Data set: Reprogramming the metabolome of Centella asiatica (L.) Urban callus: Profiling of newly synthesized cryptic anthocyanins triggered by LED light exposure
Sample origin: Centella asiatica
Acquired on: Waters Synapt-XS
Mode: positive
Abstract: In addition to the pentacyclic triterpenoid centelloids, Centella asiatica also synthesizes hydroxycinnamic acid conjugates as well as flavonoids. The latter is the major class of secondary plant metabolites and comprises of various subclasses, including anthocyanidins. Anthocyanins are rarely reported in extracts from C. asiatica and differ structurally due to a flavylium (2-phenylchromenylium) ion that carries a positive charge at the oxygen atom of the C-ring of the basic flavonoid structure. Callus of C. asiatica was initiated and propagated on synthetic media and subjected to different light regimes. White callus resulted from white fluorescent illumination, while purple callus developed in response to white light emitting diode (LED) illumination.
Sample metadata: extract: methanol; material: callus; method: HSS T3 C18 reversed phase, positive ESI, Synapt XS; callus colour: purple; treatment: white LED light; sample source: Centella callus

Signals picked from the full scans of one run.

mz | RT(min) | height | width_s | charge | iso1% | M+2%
382.111 | 1.53 | 2.5e2 | 2 | - | - | -
280.121 | 1.54 | 2.0e2 | 3 | - | - | -
284.119 | 1.54 | 2.3e2 | 5 | - | - | -
245.096 | 1.54 | 2.0e2 | 3 | - | - | -
158.105 | 1.55 | 3.0e2 | 3 | - | - | -
366.139 | 1.56 | 2.0e2 | 4 | - | - | -
158.101 | 1.57 | 4.2e2 | 2 | - | - | -
226.175 | 1.58 | 3.8e2 | 9 | - | - | -
216.117 | 1.59 | 3.5e2 | 7 | - | - | -
183.099 | 1.59 | 2.3e2 | 2 | - | - | -
383.110 | 1.59 | 2.3e2 | 2 | - | - | -
280.123 | 1.59 | 2.7e2 | 2 | - | - | -
191.120 | 1.59 | 2.0e2 | 4 | - | - | -
158.105 | 1.60 | 3.2e2 | 1 | - | - | -
259.116 | 1.61 | 4.7e2 | 2 | - | - | -
235.138 | 1.61 | 2.2e2 | 4 | - | - | -
490.208 | 1.61 | 4.4e2 | 2 | - | - | -
310.119 | 1.62 | 2.1e2 | 3 | - | - | -
490.203 | 1.62 | 4.4e2 | 6 | 1 | 25 | -
198.116 | 1.62 | 2.8e2 | 8 | - | - | -
325.139 | 1.63 | 3.1e2 | 4 | - | - | -
280.124 | 1.64 | 2.3e2 | 2 | - | - | -
171.161 | 1.65 | 2.1e2 | 2 | - | - | -
169.050 | 1.65 | 4.9e2 | 4 | - | - | -
203.073 | 1.66 | 2.2e2 | 1 | - | - | -
158.108 | 1.67 | 3.5e2 | 3 | - | - | -
150.052 | 1.68 | 4.7e2 | 8 | - | - | -
171.164 | 1.69 | 2.5e2 | 9 | - | - | -
245.099 | 1.70 | 2.7e2 | 9 | - | - | -
224.150 | 1.74 | 3.0e2 | 19 | - | - | -
288.132 | 1.74 | 2.8e2 | 7 | - | - | -
166.073 | 1.75 | 2.6e2 | 8 | - | - | -
381.112 | 1.76 | 4.5e2 | 7 | - | - | -
361.185 | 1.78 | 2.4e2 | 3 | - | - | -
252.130 | 1.78 | 3.7e2 | 6 | - | - | -
526.254 | 1.85 | 2.5e2 | 11 | - | - | -
234.135 | 1.85 | 2.4e2 | 6 | - | - | -
166.073 | 1.85 | 3.0e2 | 4 | - | - | -
390.214 | 1.86 | 4.4e2 | 3 | - | - | -
224.147 | 1.87 | 3.3e2 | 2 | - | - | -
258.129 | 1.87 | 2.4e2 | 5 | - | - | -
245.098 | 1.87 | 2.1e2 | 3 | - | - | -
174.092 | 1.88 | 5.2e2 | 5 | - | - | -
280.123 | 1.88 | 2.7e2 | 6 | - | - | -
175.131 | 1.88 | 2.7e2 | 3 | - | - | -
390.211 | 1.89 | 4.2e2 | 13 | - | - | -
308.113 | 1.89 | 2.1e2 | 2 | - | - | -
219.153 | 1.89 | 2.1e2 | 5 | - | - | -
184.102 | 1.89 | 2.9e2 | 22 | - | - | -
224.151 | 1.90 | 3.2e2 | 3 | - | - | -
381.116 | 1.90 | 2.8e2 | 2 | - | - | -
171.165 | 1.90 | 2.0e2 | 7 | - | - | -
252.131 | 1.91 | 4.7e2 | 6 | - | - | -
526.242 | 1.91 | 2.6e2 | 4 | - | - | -
280.118 | 1.92 | 2.2e2 | 4 | - | - | -
224.157 | 1.92 | 2.0e2 | 1 | - | - | -
224.147 | 1.92 | 2.0e2 | 1 | - | - | -
235.140 | 1.93 | 5.1e2 | 9 | - | - | -
390.208 | 1.96 | 4.2e2 | 2 | 1 | 30 | -
166.076 | 1.96 | 3.2e2 | 4 | - | - | -
226.152 | 1.96 | 2.0e2 | 5 | - | - | -
234.135 | 1.96 | 2.0e2 | 4 | - | - | -
365.139 | 1.97 | 4.0e2 | 3 | - | - | -
224.151 | 1.97 | 2.7e2 | 2 | - | - | -
166.084 | 1.98 | 3.3e2 | 3 | - | - | -
252.130 | 1.98 | 3.8e2 | 4 | - | - | -
164.068 | 1.99 | 3.6e2 | 2 | - | - | -
381.117 | 1.99 | 2.3e2 | 3 | - | - | -
365.136 | 1.99 | 3.8e2 | 5 | - | - | -
275.195 | 2.02 | 3.2e2 | 3 | - | - | -
171.165 | 2.03 | 2.4e2 | 14 | - | - | -
224.148 | 2.04 | 2.7e2 | 4 | - | - | -
158.973 | 2.04 | 2.1e2 | 6 | - | - | -
280.124 | 2.04 | 2.5e2 | 2 | - | - | -
275.198 | 2.05 | 3.0e2 | 2 | - | - | -
164.069 | 2.07 | 4.7e2 | 13 | - | - | -
381.110 | 2.08 | 2.1e2 | 3 | - | - | -
234.142 | 2.08 | 2.4e2 | 3 | - | - | -
360.178 | 2.08 | 3.6e2 | 3 | - | - | -
234.136 | 2.09 | 3.9e2 | 4 | - | - | -
175.134 | 2.09 | 2.0e2 | 2 | - | - | -
365.141 | 2.10 | 3.0e2 | 3 | - | - | -
166.087 | 2.11 | 3.1e2 | 3 | - | - | -
209.145 | 2.11 | 2.6e2 | 2 | - | - | -
188.075 | 2.12 | 2.1e2 | 1 | - | - | -
369.163 | 2.13 | 2.4e2 | 3 | - | - | -
174.089 | 2.13 | 2.1e2 | 1 | - | - | -
188.071 | 2.14 | 3.2e2 | 2 | - | - | -
280.119 | 2.14 | 2.3e2 | 2 | - | - | -
148.057 | 2.14 | 2.0e2 | 5 | - | - | -
209.148 | 2.14 | 2.3e2 | 5 | - | - | -
229.174 | 2.14 | 2.2e2 | 3 | - | - | -
332.588 | 2.14 | 3.3e2 | 4 | 2 | 30 | -
174.093 | 2.15 | 3.0e2 | 1 | - | - | -
664.180 | 2.15 | 2.3e2 | 4 | - | - | -
390.210 | 2.16 | 5.5e2 | 6 | - | - | -
224.147 | 2.16 | 2.9e2 | 8 | - | - | -
280.124 | 2.16 | 2.7e2 | 4 | - | - | -
147.058 | 2.16 | 3.4e2 | 3 | - | - | -
158.017 | 2.16 | 2.0e2 | 5 | - | - | -
